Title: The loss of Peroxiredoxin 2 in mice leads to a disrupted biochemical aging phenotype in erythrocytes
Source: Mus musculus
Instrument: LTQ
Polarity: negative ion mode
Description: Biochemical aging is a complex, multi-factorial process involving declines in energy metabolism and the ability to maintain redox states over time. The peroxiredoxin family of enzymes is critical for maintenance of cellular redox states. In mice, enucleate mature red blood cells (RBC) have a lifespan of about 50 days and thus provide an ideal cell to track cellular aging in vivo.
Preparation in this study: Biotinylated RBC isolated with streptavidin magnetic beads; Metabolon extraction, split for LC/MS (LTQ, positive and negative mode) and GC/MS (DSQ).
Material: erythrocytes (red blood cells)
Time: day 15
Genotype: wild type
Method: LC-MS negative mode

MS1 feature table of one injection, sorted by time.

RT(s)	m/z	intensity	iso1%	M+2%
351	108.0	8.3e3	-	-
351	535.7	7.2e3	-	-
351	413.6	7.1e3	-	-
351	216.2	4.8e3	-	-
351	852.4	4.5e3	-	-
351	814.8	2.6e3	-	-
351	328.6	1.2e4	-	-
351	749.5	8.9e3	-	-
351	378.4	6.5e3	-	-
351	202.2	6.0e3	-	-
351	457.0	4.9e3	-	-
351	268.3	4.0e3	-	-
351	854.4	3.8e3	-	-
351	784.6	3.2e3	-	-
352	373.7	1.1e4	-	-
352	251.3	9.3e3	-	-
352	195.1	8.5e3	-	-
352	889.2	8.2e3	-	-
352	793.5	7.8e3	-	-
352	694.2	6.8e3	-	-
352	606.7	6.2e3	-	-
352	580.6	5.6e3	-	-
352	623.9	4.9e3	-	-
352	581.3	3.5e3	-	-
352	869.7	3.4e3	-	-
352	735.7	2.9e3	-	-
352	178.3	9.5e3	-	-
352	823.3	9.2e3	-	-
352	830.2	7.2e3	-	-
352	370.3	6.9e3	-	-
352	707.9	6.4e3	-	-
352	746.9	5.2e3	-	-
352	850.3	5.2e3	-	-
352	690.9	4.3e3	-	-
353	436.3	7.9e3	-	-
353	463.6	7.4e3	-	-
353	371.4	7.3e3	-	-
353	809.9	7.1e3	-	-
353	681.6	5.4e3	-	-
353	680.8	3.6e3	-	-
353	752.4	3.0e3	-	-
353	706.6	6.9e3	-	-
353	666.4	6.5e3	-	-
353	805.6	6.2e3	-	-
353	454.6	6.1e3	-	-
353	750.6	5.5e3	-	-
353	688.8	4.9e3	-	-
353	933.4	4.8e3	-	-
353	457.9	3.3e3	-	-
353	890.9	3.0e3	-	-
353	804.0	2.8e3	-	-
353	109.1	1.3e4	-	-
353	765.4	9.1e3	-	-
353	374.3	8.9e3	-	-
353	174.3	8.8e3	-	-
353	223.2	6.8e3	-	-
353	437.5	6.1e3	-	-
353	272.5	5.8e3	-	-
353	695.2	5.4e3	-	-
353	509.3	4.9e3	-	-
353	394.4	4.7e3	-	-
353	425.7	4.4e3	-	-
353	260.1	4.3e3	-	-
353	443.3	3.9e3	-	-
353	483.3	3.7e3	-	-
353	472.7	2.7e3	-	-
354	152.2	1.4e4	-	-
354	885.4	1.3e4	-	-
354	556.1	1.1e4	-	-
354	883.7	7.7e3	-	-
354	401.9	6.2e3	-	-
354	235.1	5.5e3	-	-
354	651.5	3.9e3	-	-
354	429.8	3.9e3	-	-
354	692.3	3.0e3	-	-
354	865.5	2.4e3	-	-
354	634.0	1.2e4	-	-
354	863.1	1.2e4	-	-
354	411.7	8.4e3	-	-
354	676.5	8.3e3	-	-
354	100.2	7.8e3	-	-
354	849.4	5.6e3	-	-
354	803.6	4.9e3	-	-
354	595.7	4.5e3	-	-
354	905.8	4.4e3	-	-
354	715.5	3.9e3	-	-
354	593.7	3.9e3	-	-
354	723.5	3.4e3	-	-
355	497.2	7.5e3	-	-
355	204.5	6.6e3	-	-
355	188.2	8.7e3	-	-
355	505.6	7.9e3	-	-
355	412.9	7.7e3	-	-
355	829.6	6.9e3	-	-
355	249.2	6.8e3	-	-
355	903.4	5.5e3	-	-
355	111.1	5.2e3	-	-
355	492.9	4.6e3	-	-
355	542.5	4.2e3	-	-
355	503.3	3.8e3	-	-
355	287.4	3.7e3	-	-
355	453.5	2.8e3	-	-
355	398.5	1.1e4	-	-
355	462.5	9.0e3	-	-
355	170.2	8.4e3	-	-
355	507.1	7.3e3	-	-
355	192.1	6.8e3	-	-
355	402.3	5.0e3	-	-
355	266.3	5.0e3	-	-
355	611.4	2.9e3	-	-
356	187.2	1.2e4	-	-
356	506.3	1.1e4	-	-
356	268.5	8.9e3	-	-
356	160.1	7.7e3	-	-
356	700.3	5.9e3	-	-
356	247.2	5.3e3	-	-
356	307.3	4.9e3	-	-
356	387.2	4.9e3	-	-
356	581.8	4.2e3	-	-
356	607.7	3.5e3	-	-
356	570.8	3.5e3	-	-
356	746.5	3.3e3	-	-
356	945.7	2.9e3	-	-
356	460.5	1.2e4	-	-
356	377.4	6.0e3	-	-
356	494.6	4.8e3	-	-
356	845.5	1.4e4	-	-
356	392.3	8.2e3	-	-
356	337.4	7.2e3	-	-
356	667.5	7.1e3	-	-
356	422.5	6.8e3	-	-
356	804.8	6.6e3	-	-
356	423.5	6.0e3	-	-
356	824.2	5.9e3	-	-
356	465.1	5.0e3	-	-
356	461.1	4.3e3	-	-
356	466.5	3.8e3	-	-
356	467.5	3.7e3	-	-
356	488.8	3.1e3	-	-
357	397.4	1.0e4	-	-
357	828.5	8.9e3	-	-
357	178.2	8.8e3	-	-
357	694.8	7.3e3	-	-
357	869.7	6.7e3	-	-
357	438.4	6.3e3	-	-
357	690.3	5.3e3	-	-
357	913.7	5.2e3	-	-
357	110.2	3.7e3	-	-
357	578.7	2.7e3	-	-
357	458.3	2.2e3	-	-
357	484.9	2.1e3	-	-
357	212.2	9.4e3	-	-
357	442.8	8.4e3	-	-
357	821.1	6.4e3	-	-
357	441.7	5.6e3	-	-
357	431.4	5.2e3	-	-
357	421.4	5.2e3	-	-
357	597.6	4.7e3	-	-
357	700.8	4.0e3	-	-
357	690.8	3.5e3	-	-
357	894.4	2.9e3	-	-
358	354.7	9.1e3	-	-
358	796.4	8.5e3	70	-
358	262.3	7.6e3	-	-
358	714.5	7.4e3	-	-
358	310.6	7.2e3	-	-
358	708.7	7.2e3	-	-
358	595.4	6.9e3	-	-
358	371.6	6.4e3	-	-
358	878.6	5.8e3	-	-
358	507.7	5.0e3	-	-
358	555.6	4.3e3	-	-
358	654.3	2.4e3	-	-
358	762.7	1.2e4	-	-
358	376.5	4.8e3	-	-
358	716.4	4.8e3	-	-
358	653.5	3.2e3	-	-
359	368.4	1.5e4	-	-
359	250.3	1.2e4	-	-
359	618.6	1.2e4	-	-
359	475.5	1.2e4	-	-
359	106.0	1.1e4	-	-
359	416.5	9.2e3	-	-
359	778.5	9.1e3	67	-
359	474.6	8.1e3	-	-
359	692.7	5.3e3	-	-
359	389.0	4.5e3	-	-
359	289.2	3.1e3	-	-
359	521.6	3.1e3	-	-
359	823.1	1.2e4	-	-
359	244.1	1.0e4	-	-
359	621.7	9.5e3	-	-
359	841.4	7.6e3	-	-
359	174.1	7.5e3	-	-
359	888.1	7.3e3	-	-
359	732.6	5.7e3	-	-
359	890.3	5.1e3	-	-
359	867.4	4.7e3	-	-
359	784.5	3.7e3	-	-
359	705.4	3.1e3	-	-
